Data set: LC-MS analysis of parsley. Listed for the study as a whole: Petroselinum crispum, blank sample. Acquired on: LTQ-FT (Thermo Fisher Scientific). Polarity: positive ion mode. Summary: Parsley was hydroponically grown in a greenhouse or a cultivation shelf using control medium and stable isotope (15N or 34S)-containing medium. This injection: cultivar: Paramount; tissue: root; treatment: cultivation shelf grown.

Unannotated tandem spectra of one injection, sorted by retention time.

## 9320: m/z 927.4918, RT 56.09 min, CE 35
msms = [(909.5064, 100), (908.3138, 35), (851.7105, 18), (833.6865, 12), (798.4977, 11), (797.6685, 11), (796.9244, 15), (779.3853, 67), (761.7858, 18), (732.2711, 12), (722.9965, 11), (577.3462, 13), (505.3459, 13), (362.1862, 11)]

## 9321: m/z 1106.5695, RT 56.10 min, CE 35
msms = [(1089.5717, 100), (1077.5636, 33), (1071.9194, 49), (1069.1980, 29), (1047.5568, 29), (925.2615, 53), (913.0549, 55), (903.8046, 50), (897.4067, 55), (803.6085, 31), (581.5394, 75), (568.5505, 30), (462.8784, 62), (341.1807, 31)]

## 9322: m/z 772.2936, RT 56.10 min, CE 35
msms = [(754.2841, 100), (740.3256, 18), (736.2029, 17), (722.3819, 7), (718.2918, 6), (704.3637, 2), (697.3421, 6), (643.3361, 15), (625.3055, 18), (610.9542, 3), (607.1942, 7), (593.3361, 5), (465.1110, 6), (447.3680, 3)]

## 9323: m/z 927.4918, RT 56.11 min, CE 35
msms = [(909.9312, 100), (903.3771, 31), (879.2943, 23), (878.2162, 22), (799.3846, 56), (798.3748, 24), (781.4257, 97), (780.5289, 52), (763.4319, 21), (724.4955, 25), (721.2705, 27), (694.1101, 20), (476.2798, 24), (333.2954, 23)]

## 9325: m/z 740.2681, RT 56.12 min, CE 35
msms = [(722.3004, 55), (704.4826, 3), (665.4177, 18), (647.3505, 2), (611.4655, 100), (610.8254, 9), (593.3482, 73), (575.3112, 4), (570.3666, 2), (562.4109, 2), (508.2974, 7), (433.4514, 8), (432.3773, 2), (341.2292, 32)]

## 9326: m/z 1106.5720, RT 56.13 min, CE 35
msms = [(1090.7460, 29), (1089.7932, 20), (1077.6251, 50), (1071.6250, 20), (1064.9745, 39), (1064.0811, 40), (1027.3099, 45), (1021.9015, 100), (984.6719, 56), (931.8673, 44), (893.6653, 24), (635.2717, 33), (627.6318, 64), (591.4685, 25)]

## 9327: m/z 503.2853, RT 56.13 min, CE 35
msms = [(486.3640, 100), (485.3806, 75), (471.3677, 22), (459.4603, 33), (454.3978, 19), (453.3560, 8), (437.3812, 8), (436.2629, 15), (427.4005, 6), (419.4037, 7), (408.3571, 10), (388.4525, 33), (374.3892, 9), (356.2875, 9)]

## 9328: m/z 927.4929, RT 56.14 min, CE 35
msms = [(910.5850, 85), (909.5090, 45), (892.2183, 34), (891.5805, 31), (868.0834, 40), (798.5062, 24), (781.4756, 48), (780.5435, 100), (727.2339, 28), (724.0540, 36), (685.9830, 23), (678.2346, 24), (636.2819, 39), (320.0177, 27)]

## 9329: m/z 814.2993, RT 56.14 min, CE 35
msms = [(797.4291, 3), (796.5030, 100), (795.8964, 18), (778.5031, 10), (739.4822, 7), (738.5065, 4), (693.4451, 3), (685.3772, 77), (684.1873, 3), (667.3062, 63), (649.4398, 6), (610.2315, 17), (592.3945, 12), (564.4359, 4)]

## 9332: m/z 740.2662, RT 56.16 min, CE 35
msms = [(722.2835, 93), (704.3495, 5), (665.3369, 19), (647.2830, 2), (611.2947, 100), (593.3316, 78), (575.4570, 5), (570.2057, 3), (566.2770, 3), (508.3358, 7), (490.2888, 3), (433.2439, 7), (432.4229, 5), (341.3000, 31)]

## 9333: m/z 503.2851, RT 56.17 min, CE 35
msms = [(486.4530, 100), (485.3605, 77), (471.3718, 23), (459.3253, 34), (454.3526, 18), (453.3131, 8), (440.3484, 7), (437.3317, 9), (436.2527, 15), (408.3013, 10), (388.3902, 38), (374.3428, 7), (356.2540, 10), (339.3599, 6)]

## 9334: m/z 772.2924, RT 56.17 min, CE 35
msms = [(754.3753, 100), (740.4291, 17), (736.2933, 21), (722.4213, 7), (718.2538, 5), (697.2971, 4), (643.3416, 13), (625.4379, 15), (607.3487, 6), (593.4623, 3), (589.3954, 4), (525.2961, 4), (465.2239, 5), (447.3502, 3)]

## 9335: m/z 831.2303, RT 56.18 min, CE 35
msms = [(813.2488, 26), (812.4043, 17), (798.1198, 7), (794.8068, 7), (701.3844, 18), (684.5804, 6), (683.4077, 9), (669.5712, 7), (583.2898, 32), (565.3185, 11), (519.1716, 97), (433.1458, 8), (313.1875, 8), (271.1633, 100)]

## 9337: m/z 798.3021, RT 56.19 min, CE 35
msms = [(780.3792, 100), (762.4562, 15), (723.4694, 9), (705.2701, 6), (669.3398, 57), (651.3574, 92), (634.4849, 5), (633.4473, 3), (594.2269, 20), (576.2927, 14), (566.3751, 7), (548.3366, 5), (343.2585, 4), (259.2348, 6)]

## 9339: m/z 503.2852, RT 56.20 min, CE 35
msms = [(486.3604, 100), (485.3662, 74), (471.3418, 20), (459.4742, 30), (454.2873, 19), (453.3997, 11), (440.3906, 6), (437.3852, 7), (436.3043, 13), (408.2781, 6), (388.4261, 28), (374.4055, 7), (356.3362, 8), (339.4028, 7)]

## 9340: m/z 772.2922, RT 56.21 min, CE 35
msms = [(754.3723, 100), (740.3799, 28), (736.2326, 23), (722.2856, 9), (718.2277, 9), (697.3519, 6), (643.2363, 15), (625.2628, 15), (607.0802, 5), (593.4111, 3), (589.2875, 3), (575.2169, 2), (465.1854, 4), (447.2494, 4)]

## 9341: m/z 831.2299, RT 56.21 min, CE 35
msms = [(813.3824, 17), (812.3505, 28), (702.3951, 7), (701.3245, 22), (683.3546, 8), (669.3557, 7), (665.2755, 4), (660.6750, 5), (626.1255, 4), (583.2509, 27), (565.4033, 8), (547.2642, 4), (519.1614, 100), (271.1712, 88)]

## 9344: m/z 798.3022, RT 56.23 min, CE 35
msms = [(780.3732, 89), (779.6735, 16), (762.4665, 19), (723.3419, 16), (705.3419, 8), (669.2900, 64), (651.3611, 100), (634.3909, 7), (633.4354, 6), (594.3185, 18), (576.2729, 18), (566.3428, 11), (548.3447, 5), (343.1465, 6)]

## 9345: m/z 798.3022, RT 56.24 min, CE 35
msms = [(781.4963, 100), (780.4109, 73), (763.5099, 21), (762.4401, 9), (724.4478, 20), (723.3484, 18), (670.3628, 52), (669.3365, 65), (652.3428, 83), (651.3404, 76), (595.3056, 10), (594.3062, 23), (577.3602, 12), (576.3190, 14)]

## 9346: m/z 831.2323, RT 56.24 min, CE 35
msms = [(813.3198, 22), (812.3674, 21), (702.2874, 7), (701.3503, 19), (683.4896, 14), (668.9546, 7), (665.5052, 9), (626.1501, 6), (583.3757, 24), (565.3061, 5), (519.1533, 82), (433.1189, 5), (313.3263, 5), (271.0857, 100)]

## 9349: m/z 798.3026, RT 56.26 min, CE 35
msms = [(780.4055, 94), (779.7309, 17), (762.4372, 17), (723.4315, 14), (705.2944, 7), (669.3401, 57), (668.2609, 6), (651.3182, 100), (633.3635, 5), (594.2588, 22), (576.2968, 17), (566.2639, 5), (507.3249, 5), (259.2404, 6)]

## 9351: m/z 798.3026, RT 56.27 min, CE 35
msms = [(781.4671, 100), (780.3833, 56), (763.4465, 14), (723.4066, 16), (670.4175, 53), (669.2616, 57), (652.4443, 88), (651.3943, 62), (595.3663, 11), (594.2611, 11), (577.3249, 17), (576.3710, 14), (566.4453, 10), (549.4160, 7)]

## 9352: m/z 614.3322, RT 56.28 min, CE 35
msms = [(597.4693, 9), (596.2927, 92), (595.3590, 45), (581.9617, 27), (564.4313, 100), (553.2146, 7), (539.3324, 22), (485.3135, 26), (484.2314, 9), (467.3600, 74), (449.2664, 18), (441.7813, 7), (436.4019, 8), (435.3903, 21)]

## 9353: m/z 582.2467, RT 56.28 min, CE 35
msms = [(565.3604, 21), (564.3583, 100), (563.5767, 20), (546.3260, 5), (536.3692, 8), (507.4082, 14), (453.2603, 17), (436.3339, 5), (435.2817, 32), (434.2127, 12), (428.2839, 8), (427.2813, 39), (417.2494, 11), (409.2211, 13)]

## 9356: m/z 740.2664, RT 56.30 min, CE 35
msms = [(723.3608, 86), (722.3492, 100), (704.3514, 9), (666.3468, 10), (665.4011, 9), (612.4228, 19), (611.2874, 54), (594.3970, 30), (593.3141, 42), (576.2797, 18), (575.3083, 22), (557.3623, 10), (433.3677, 14), (308.1326, 14)]

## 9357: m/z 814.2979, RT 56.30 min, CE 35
msms = [(796.2470, 100), (778.3955, 6), (739.4190, 6), (721.4750, 4), (685.3796, 38), (684.7515, 16), (667.3619, 59), (650.4634, 4), (649.4837, 5), (610.3617, 7), (592.0507, 6), (540.1646, 5), (506.3517, 6), (488.4197, 3)]

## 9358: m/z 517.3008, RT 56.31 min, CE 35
msms = [(500.4957, 15), (499.3616, 9), (485.4052, 2), (473.0784, 5), (450.3218, 2), (388.3470, 100), (356.3309, 4), (339.3638, 3)]

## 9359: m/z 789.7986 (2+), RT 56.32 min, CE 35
msms = [(772.3526, 100), (754.2612, 24), (740.3925, 28), (722.4944, 8), (718.4417, 4), (715.1859, 8), (697.4013, 4), (661.4091, 4), (643.3273, 26), (642.6238, 6), (625.2839, 13), (607.1960, 4), (584.2811, 5), (525.2848, 3)]

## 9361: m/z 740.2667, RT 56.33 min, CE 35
msms = [(723.3828, 60), (722.2806, 100), (704.3022, 11), (665.3992, 17), (612.3366, 21), (611.2927, 44), (594.3467, 26), (593.2824, 50), (576.3782, 17), (575.2873, 37), (558.4399, 14), (557.2962, 20), (433.3467, 21), (308.0357, 14)]

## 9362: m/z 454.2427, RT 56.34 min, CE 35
msms = [(437.6956, 6), (436.3141, 100), (435.4389, 25), (418.3123, 8), (353.2801, 18), (336.3343, 3), (335.3015, 3), (318.2174, 29), (314.1245, 2), (307.1320, 3), (300.2509, 8), (290.2176, 17), (235.2523, 3), (217.1365, 4)]

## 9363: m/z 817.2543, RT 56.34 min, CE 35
msms = [(799.4122, 100), (798.3943, 100), (790.7538, 3), (784.7103, 4), (780.5462, 8), (773.5271, 3), (755.4520, 4), (741.5522, 4), (688.4977, 5), (687.3114, 20), (670.3367, 7), (669.3707, 34), (651.4566, 5), (519.2194, 5)]

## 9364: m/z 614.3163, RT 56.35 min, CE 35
msms = [(604.9242, 11), (596.4243, 100), (595.5715, 33), (582.1555, 12), (578.2436, 11), (564.3057, 52), (539.1342, 27), (485.3926, 23), (484.5005, 7), (467.3190, 39), (453.4810, 8), (449.1906, 10), (435.3802, 15), (289.2604, 6)]

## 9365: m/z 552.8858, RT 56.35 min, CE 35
msms = [(544.4258, 10), (543.4708, 100), (535.4370, 23), (534.3069, 19), (506.0704, 17), (492.4641, 15), (487.9263, 46), (479.4808, 31), (478.6881, 43), (469.9099, 20), (450.4825, 13), (423.1997, 8), (405.1006, 12), (341.6973, 9)]

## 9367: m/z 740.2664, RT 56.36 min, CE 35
msms = [(723.3079, 100), (722.3463, 98), (705.3314, 14), (704.4186, 17), (612.4351, 37), (611.2625, 46), (594.4285, 42), (593.3340, 53), (576.3838, 35), (575.3091, 36), (558.4689, 16), (557.5864, 17), (433.2305, 31), (308.1572, 14)]

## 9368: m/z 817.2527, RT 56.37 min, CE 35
msms = [(799.3620, 76), (798.3762, 100), (791.8165, 3), (784.1864, 3), (781.3964, 7), (780.4598, 5), (742.2134, 4), (735.4492, 3), (688.2509, 13), (687.2941, 23), (670.4574, 9), (669.4062, 32), (651.2632, 4), (519.2481, 3)]

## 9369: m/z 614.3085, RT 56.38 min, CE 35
msms = [(598.0099, 12), (596.3349, 100), (595.4686, 62), (581.5196, 16), (564.4709, 90), (563.6841, 16), (553.0126, 17), (539.4461, 22), (485.3370, 17), (484.0266, 16), (468.3558, 13), (467.3785, 59), (449.3519, 15), (435.2373, 19)]

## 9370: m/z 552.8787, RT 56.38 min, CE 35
msms = [(543.3717, 100), (535.2911, 33), (534.3991, 22), (514.9496, 14), (506.3282, 21), (492.3187, 21), (488.8766, 15), (487.8229, 90), (479.4368, 40), (478.7502, 59), (470.0679, 19), (405.4114, 19), (341.7345, 16), (275.1354, 15)]

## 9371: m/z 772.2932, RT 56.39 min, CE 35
msms = [(756.3849, 100), (755.6063, 20), (742.4631, 3), (738.3067, 12), (737.2308, 9), (720.3826, 7), (719.4847, 5), (645.3313, 6), (644.1782, 2), (627.3839, 14), (626.7168, 4), (609.2672, 4), (595.4588, 2), (591.2011, 8)]

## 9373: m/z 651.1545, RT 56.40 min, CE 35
msms = [(633.3832, 3), (632.4457, 3), (565.2543, 5), (519.2438, 61), (475.2749, 3), (433.1871, 6), (403.2173, 3), (271.0717, 100)]

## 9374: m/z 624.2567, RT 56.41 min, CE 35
msms = [(606.3127, 100), (605.6245, 13), (549.1147, 10), (531.2951, 10), (477.4055, 24), (476.7065, 6), (471.2687, 7), (459.2548, 12), (402.3144, 11), (399.2866, 10), (384.1912, 6), (316.3243, 10), (300.2004, 6), (274.2339, 7)]

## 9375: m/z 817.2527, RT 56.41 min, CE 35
msms = [(799.2961, 58), (798.4133, 100), (781.2620, 4), (780.3259, 4), (755.3000, 2), (688.4109, 9), (687.3275, 18), (670.3389, 8), (669.3594, 20), (651.4671, 3), (519.3179, 3), (271.2342, 3)]

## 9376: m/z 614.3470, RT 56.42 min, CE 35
msms = [(605.2245, 12), (600.3875, 6), (596.3201, 100), (595.3369, 25), (583.3717, 6), (581.5588, 7), (578.4582, 10), (564.3111, 39), (539.0794, 12), (485.3020, 14), (467.3597, 33), (453.1170, 8), (449.3818, 8), (435.0826, 11)]

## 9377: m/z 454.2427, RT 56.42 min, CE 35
msms = [(436.3232, 100), (418.2461, 8), (353.0925, 23), (336.4174, 2), (335.3518, 3), (318.3390, 20), (299.7411, 2), (290.2142, 10), (257.2208, 2), (235.1291, 3), (217.2293, 3), (177.1471, 2)]

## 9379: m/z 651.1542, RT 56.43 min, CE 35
msms = [(633.2399, 2), (632.2144, 2), (565.1437, 5), (519.2203, 61), (475.2287, 3), (433.1387, 6), (271.0797, 100)]

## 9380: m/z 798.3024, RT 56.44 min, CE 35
msms = [(781.3481, 40), (780.3520, 59), (763.4411, 11), (762.3900, 17), (670.3395, 9), (669.3027, 24), (652.3837, 50), (651.3661, 100), (634.4359, 17), (633.3983, 12), (576.2558, 8), (507.3582, 11), (489.3301, 7), (343.1719, 14)]

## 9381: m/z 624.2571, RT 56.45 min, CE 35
msms = [(606.4814, 100), (605.8711, 24), (549.4847, 8), (546.3334, 10), (531.4361, 13), (495.3187, 9), (477.3951, 39), (459.2341, 9), (417.3775, 7), (402.2592, 15), (399.3284, 17), (314.1722, 11), (274.2650, 11), (273.2719, 8)]

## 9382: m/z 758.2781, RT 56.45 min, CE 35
msms = [(740.2276, 100), (722.4338, 14), (683.3811, 3), (629.3113, 13), (628.2910, 8), (611.3938, 35), (610.7512, 15), (593.3427, 4)]

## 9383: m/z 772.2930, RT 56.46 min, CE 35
msms = [(755.3211, 100), (754.3312, 79), (737.2738, 52), (736.3126, 81), (723.3388, 11), (719.2908, 23), (718.3408, 24), (644.3378, 22), (643.2715, 23), (626.4001, 17), (625.3517, 18), (608.2739, 12), (607.3282, 18), (589.3233, 12)]

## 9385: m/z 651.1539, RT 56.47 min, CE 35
msms = [(633.4201, 2), (632.5993, 3), (565.1411, 4), (519.1758, 59), (501.1995, 2), (475.1703, 2), (433.1403, 7), (271.0811, 100)]

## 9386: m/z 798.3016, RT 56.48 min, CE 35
msms = [(782.3714, 41), (781.3509, 83), (764.4603, 11), (763.3851, 22), (671.3643, 13), (670.3406, 25), (653.3936, 53), (652.3853, 100), (651.5297, 26), (635.3955, 17), (634.4238, 16), (508.2880, 8), (343.1526, 10), (275.2028, 7)]

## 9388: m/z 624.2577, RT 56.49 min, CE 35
msms = [(606.3672, 100), (605.4175, 11), (549.4147, 10), (531.4628, 10), (495.3046, 8), (477.3203, 37), (471.2577, 9), (459.2209, 10), (417.1345, 9), (402.2686, 8), (399.3020, 12), (314.2662, 8), (274.1831, 15), (233.0735, 7)]

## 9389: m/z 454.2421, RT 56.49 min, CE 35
msms = [(445.4296, 2), (437.3487, 3), (436.2822, 100), (435.3128, 42), (418.3288, 6), (353.2051, 14), (335.2270, 3), (318.3124, 19), (300.3436, 3), (290.2662, 6), (289.1638, 2), (262.2308, 3), (257.1317, 5), (235.0970, 4)]

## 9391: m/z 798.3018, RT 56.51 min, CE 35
msms = [(782.3835, 19), (781.3586, 81), (763.4006, 21), (671.4396, 6), (670.3548, 21), (653.3542, 23), (652.3904, 100), (651.5203, 27), (635.4079, 13), (634.4515, 16), (577.3249, 8), (508.3309, 8), (490.3294, 8), (343.1891, 10)]

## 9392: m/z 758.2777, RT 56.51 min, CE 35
msms = [(740.5287, 100), (739.8886, 42), (722.4316, 38), (683.4160, 4), (629.3012, 18), (628.2867, 11), (611.4245, 69), (610.3431, 6), (593.3812, 10), (526.3689, 3), (433.2880, 3)]

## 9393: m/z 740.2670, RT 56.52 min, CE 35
msms = [(722.1891, 100), (704.2922, 37), (665.4888, 19), (664.8268, 6), (647.3752, 7), (611.2347, 75), (593.3220, 66), (575.3392, 17), (557.3747, 5), (508.2175, 10), (465.3204, 11), (433.3391, 40), (415.3072, 6), (341.1949, 12)]

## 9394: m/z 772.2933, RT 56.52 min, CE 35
msms = [(755.3245, 75), (754.2709, 100), (737.3040, 61), (736.2585, 66), (722.4072, 10), (719.3683, 23), (718.2957, 32), (697.3136, 12), (644.2990, 13), (643.2969, 25), (626.4875, 13), (625.3054, 17), (607.2744, 16), (589.2675, 10)]

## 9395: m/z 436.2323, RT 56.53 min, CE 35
msms = [(418.3067, 9), (417.2921, 13), (407.2308, 4), (398.9453, 6), (371.8326, 24), (362.7853, 32), (353.0377, 100), (335.0783, 9), (308.2108, 5), (195.1531, 3)]

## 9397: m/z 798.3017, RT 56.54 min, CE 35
msms = [(782.4539, 15), (781.3447, 83), (763.3793, 21), (670.3251, 21), (653.3828, 22), (652.4082, 100), (651.5076, 23), (635.4243, 14), (634.4083, 17), (577.3558, 7), (508.3378, 7), (507.4247, 6), (490.3398, 7), (343.2078, 10)]

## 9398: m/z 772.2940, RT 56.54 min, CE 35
msms = [(754.2593, 100), (740.3256, 8), (736.2895, 70), (722.4000, 9), (718.2287, 24), (697.4278, 11), (679.3532, 4), (661.4001, 3), (643.2626, 17), (625.3206, 14), (607.2704, 13), (589.2862, 9), (465.1481, 4), (447.1546, 8)]

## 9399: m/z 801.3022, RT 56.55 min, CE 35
msms = [(783.4155, 17), (782.3721, 81), (764.3803, 21), (671.3381, 21), (654.4477, 13), (653.4277, 100), (652.5306, 17), (651.3356, 6), (636.3629, 13), (635.4050, 14), (578.2933, 7), (509.3211, 7), (491.2988, 6), (343.1848, 10)]

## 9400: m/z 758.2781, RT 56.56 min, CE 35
msms = [(740.5300, 100), (739.8978, 43), (722.3727, 47), (721.1872, 2), (683.3123, 9), (629.3870, 23), (628.4730, 8), (611.4571, 86), (610.4930, 12), (593.2181, 16), (565.3679, 5), (526.1953, 5)]

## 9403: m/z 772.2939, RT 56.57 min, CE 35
msms = [(754.2609, 100), (740.2961, 11), (736.2443, 83), (722.3194, 7), (718.3464, 28), (697.5166, 11), (694.2697, 5), (679.3535, 4), (643.3068, 19), (625.4155, 15), (607.2278, 17), (589.3498, 8), (447.1998, 6), (271.1501, 4)]

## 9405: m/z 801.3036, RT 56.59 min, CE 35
msms = [(783.3686, 23), (782.3510, 74), (765.4484, 6), (764.3683, 24), (672.4171, 6), (671.3287, 21), (654.4444, 26), (653.4086, 100), (652.5483, 18), (636.4017, 15), (635.4052, 17), (509.3313, 9), (491.2776, 9), (343.2051, 10)]

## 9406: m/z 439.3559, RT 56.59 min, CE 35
msms = [(429.8107, 4), (421.3365, 9), (393.4632, 25), (249.1724, 17), (247.1389, 9), (245.2854, 7), (231.1939, 7), (217.1751, 12), (205.1680, 7), (203.2046, 36), (201.2330, 6), (191.1232, 100), (189.1355, 5), (135.1281, 5)]

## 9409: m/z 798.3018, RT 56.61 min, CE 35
msms = [(780.3519, 60), (762.3760, 19), (723.4086, 3), (669.3316, 18), (651.4089, 100), (634.3652, 11), (633.3976, 17), (576.2775, 8), (507.3925, 8), (489.2419, 8), (377.1345, 3), (343.2007, 12), (275.2209, 6), (274.0550, 5)]

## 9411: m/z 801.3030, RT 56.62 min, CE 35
msms = [(783.5220, 17), (782.3560, 84), (764.4034, 25), (671.4088, 19), (670.7782, 7), (654.3593, 20), (653.3831, 100), (652.5792, 22), (636.3723, 12), (635.3950, 16), (578.3307, 7), (509.3157, 9), (491.3409, 7), (343.1532, 11)]

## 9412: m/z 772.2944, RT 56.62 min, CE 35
msms = [(754.2505, 100), (740.3683, 19), (736.2897, 75), (722.3455, 8), (718.3082, 27), (697.3202, 6), (679.4277, 3), (643.3349, 13), (625.3511, 20), (607.1672, 19), (593.4477, 4), (589.3071, 10), (447.1607, 5), (271.1189, 5)]

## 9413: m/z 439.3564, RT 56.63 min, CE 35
msms = [(421.3998, 8), (420.7234, 4), (393.4529, 24), (261.1294, 3), (249.1995, 14), (247.1707, 7), (245.2740, 5), (231.2634, 7), (217.1935, 12), (205.2292, 6), (203.2307, 29), (191.1519, 100), (189.1363, 5), (135.0224, 4)]

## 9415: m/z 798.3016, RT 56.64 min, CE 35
msms = [(780.3681, 59), (762.3828, 17), (723.2166, 4), (669.3035, 18), (651.3796, 100), (634.4025, 11), (633.3856, 16), (576.3132, 6), (507.2863, 10), (506.2773, 4), (489.2549, 11), (472.0894, 4), (343.2395, 11), (275.2719, 6)]

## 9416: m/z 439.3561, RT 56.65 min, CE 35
msms = [(421.4729, 8), (261.2383, 4), (249.2595, 13), (247.1730, 7), (245.2994, 6), (231.2775, 6), (217.2227, 14), (205.2589, 5), (203.1265, 33), (201.1888, 8), (191.1550, 100), (189.1889, 4), (147.1131, 3), (135.1627, 4)]

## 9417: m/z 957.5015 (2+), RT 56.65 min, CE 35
msms = [(941.6251, 36), (939.5920, 50), (933.3281, 40), (932.1337, 100), (911.4198, 41), (901.8985, 28), (882.1026, 29), (873.3211, 97), (869.9030, 82), (797.0391, 32), (768.9432, 53), (527.4132, 37), (446.4930, 39), (359.9700, 29)]

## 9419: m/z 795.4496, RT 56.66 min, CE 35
msms = [(777.6562, 84), (776.7023, 82), (751.6696, 54), (720.4799, 100), (715.9053, 38), (704.0377, 23), (692.3417, 71), (691.4895, 21), (666.3574, 65), (525.3033, 52), (507.5300, 22), (506.2851, 21), (423.0745, 27), (394.1555, 24)]

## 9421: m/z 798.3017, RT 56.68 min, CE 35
msms = [(780.3223, 60), (762.4894, 14), (669.3521, 20), (651.3442, 100), (634.4716, 11), (633.4167, 15), (576.3442, 7), (507.2810, 11), (489.2707, 9), (472.2200, 4), (377.2279, 4), (343.2123, 11), (275.1909, 5), (274.1121, 5)]

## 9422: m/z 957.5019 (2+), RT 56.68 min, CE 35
msms = [(1495.8528, 23), (1282.7744, 69), (1234.7747, 46), (941.0674, 33), (940.4411, 35), (939.4338, 100), (927.6339, 31), (874.7480, 29), (869.4057, 26), (827.8026, 27), (761.5919, 35), (752.7706, 71), (492.2460, 23), (450.6260, 37)]

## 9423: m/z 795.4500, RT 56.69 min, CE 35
msms = [(777.3149, 58), (767.2275, 14), (751.4722, 18), (749.6196, 14), (720.2610, 100), (692.2946, 19), (691.3805, 9), (666.3599, 60), (632.2914, 12), (617.5156, 18), (571.7761, 12), (545.1784, 9), (501.5275, 11), (439.3387, 11)]

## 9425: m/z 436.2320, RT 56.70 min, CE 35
msms = [(418.2538, 6), (417.3004, 7), (407.1213, 3), (398.8151, 4), (371.8168, 10), (362.8735, 16), (353.0280, 100), (335.2177, 11), (308.1591, 5), (195.1655, 3)]

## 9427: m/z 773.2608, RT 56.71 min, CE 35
msms = [(755.3869, 27), (754.2862, 100), (740.3346, 40), (737.3752, 22), (736.3290, 63), (722.3184, 14), (718.3294, 25), (643.2508, 19), (625.2929, 23), (611.3578, 10), (607.2725, 15), (589.2321, 10), (433.1719, 29), (271.0770, 54)]

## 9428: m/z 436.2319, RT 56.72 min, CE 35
msms = [(427.7234, 2), (427.1225, 3), (418.3043, 6), (417.2852, 9), (407.2220, 4), (398.8963, 3), (371.8933, 8), (363.2593, 3), (353.0807, 100), (335.1166, 12), (308.1718, 4)]

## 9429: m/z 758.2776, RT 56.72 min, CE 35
msms = [(741.4549, 77), (740.3444, 100), (723.4667, 46), (722.4084, 56), (683.4985, 4), (630.3742, 15), (629.2395, 22), (612.3845, 53), (611.3439, 97), (594.4200, 8), (593.3007, 11), (566.4094, 4), (565.3875, 6), (526.2883, 6)]

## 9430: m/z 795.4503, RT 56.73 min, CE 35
msms = [(777.4368, 56), (776.5598, 37), (751.4617, 32), (720.2667, 100), (692.4981, 13), (680.4544, 16), (674.3293, 13), (666.0270, 37), (651.4019, 14), (648.2599, 18), (525.4408, 43), (507.1439, 20), (374.2222, 12), (363.2417, 36)]

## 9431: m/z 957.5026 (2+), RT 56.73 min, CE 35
msms = [(1355.8435, 41), (1189.2974, 74), (1032.4152, 69), (943.3520, 43), (937.2039, 100), (936.3318, 34), (934.9792, 46), (895.1255, 76), (856.0367, 37), (828.6425, 41), (810.6415, 55), (781.4995, 52), (745.4177, 53), (379.2437, 66)]

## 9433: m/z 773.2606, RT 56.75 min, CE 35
msms = [(755.2496, 29), (754.3083, 100), (740.3234, 35), (737.3741, 25), (736.2745, 64), (722.2960, 12), (718.2968, 21), (643.2795, 23), (636.2794, 11), (625.2368, 22), (611.1929, 22), (607.3040, 13), (433.1066, 38), (271.1004, 70)]

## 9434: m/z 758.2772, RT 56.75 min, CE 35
msms = [(741.4586, 68), (740.3259, 94), (723.3898, 46), (722.3422, 62), (684.4097, 4), (683.4216, 5), (630.3934, 12), (629.2422, 25), (612.4399, 47), (611.3286, 100), (594.3925, 8), (593.3115, 12), (565.3786, 4), (526.3282, 6)]

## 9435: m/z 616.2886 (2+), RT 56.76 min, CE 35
msms = [(598.3276, 100), (597.2756, 10), (580.3858, 7), (566.3243, 9), (565.4904, 5), (541.3439, 12), (473.2029, 11), (469.3696, 7), (455.1790, 44), (437.2247, 70), (277.1784, 21), (257.1064, 13), (231.1867, 6), (215.0909, 7)]

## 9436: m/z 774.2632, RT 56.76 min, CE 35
msms = [(756.3401, 100), (755.2233, 50), (741.3589, 15), (737.3848, 27), (720.3788, 13), (719.3239, 16), (644.3121, 13), (627.3849, 26), (612.2540, 21), (611.2784, 14), (434.2546, 17), (433.2527, 55), (272.1437, 32), (271.0548, 94)]

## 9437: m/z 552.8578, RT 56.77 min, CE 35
msms = [(543.4066, 100), (535.2798, 14), (534.2814, 26), (514.9552, 13), (506.1274, 14), (492.3478, 15), (488.4843, 22), (487.7826, 41), (479.0686, 80), (469.8970, 9), (406.8558, 10), (358.8375, 11), (341.8926, 11), (275.3164, 18)]

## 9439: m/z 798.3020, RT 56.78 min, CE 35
msms = [(781.3800, 20), (780.4012, 65), (762.4150, 16), (723.3471, 7), (670.3779, 7), (669.3019, 26), (652.3624, 29), (651.3859, 100), (634.3801, 11), (633.3066, 12), (576.3131, 11), (507.3748, 7), (489.3183, 9), (343.2073, 11)]

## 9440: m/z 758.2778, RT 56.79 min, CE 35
msms = [(741.3882, 100), (740.3597, 92), (723.4591, 49), (722.4263, 56), (684.4148, 4), (683.3603, 7), (630.2382, 15), (629.2560, 25), (612.3738, 69), (611.3745, 94), (594.4456, 14), (593.4055, 13), (565.3304, 5), (526.3741, 5)]

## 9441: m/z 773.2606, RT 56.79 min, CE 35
msms = [(755.3557, 37), (754.2632, 100), (740.3403, 38), (737.4084, 21), (736.2440, 62), (722.3744, 25), (718.2787, 20), (643.2829, 39), (636.3528, 33), (625.2770, 41), (611.2687, 21), (593.3969, 19), (433.1638, 36), (271.1055, 72)]

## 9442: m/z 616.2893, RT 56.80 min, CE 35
msms = [(598.3655, 100), (597.7587, 44), (580.4243, 6), (566.3120, 11), (541.3558, 19), (473.2175, 14), (469.3263, 8), (468.2671, 5), (455.2911, 49), (437.2565, 89), (277.2959, 27), (257.0623, 16), (231.1503, 11), (215.0776, 9)]

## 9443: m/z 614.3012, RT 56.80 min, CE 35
msms = [(596.4808, 100), (595.7432, 38), (589.5107, 7), (582.4236, 17), (564.3600, 48), (539.3538, 11), (485.4401, 14), (467.2097, 26), (453.2139, 11), (449.1780, 8), (436.2650, 7), (435.2322, 14), (404.2606, 32), (313.1609, 18)]
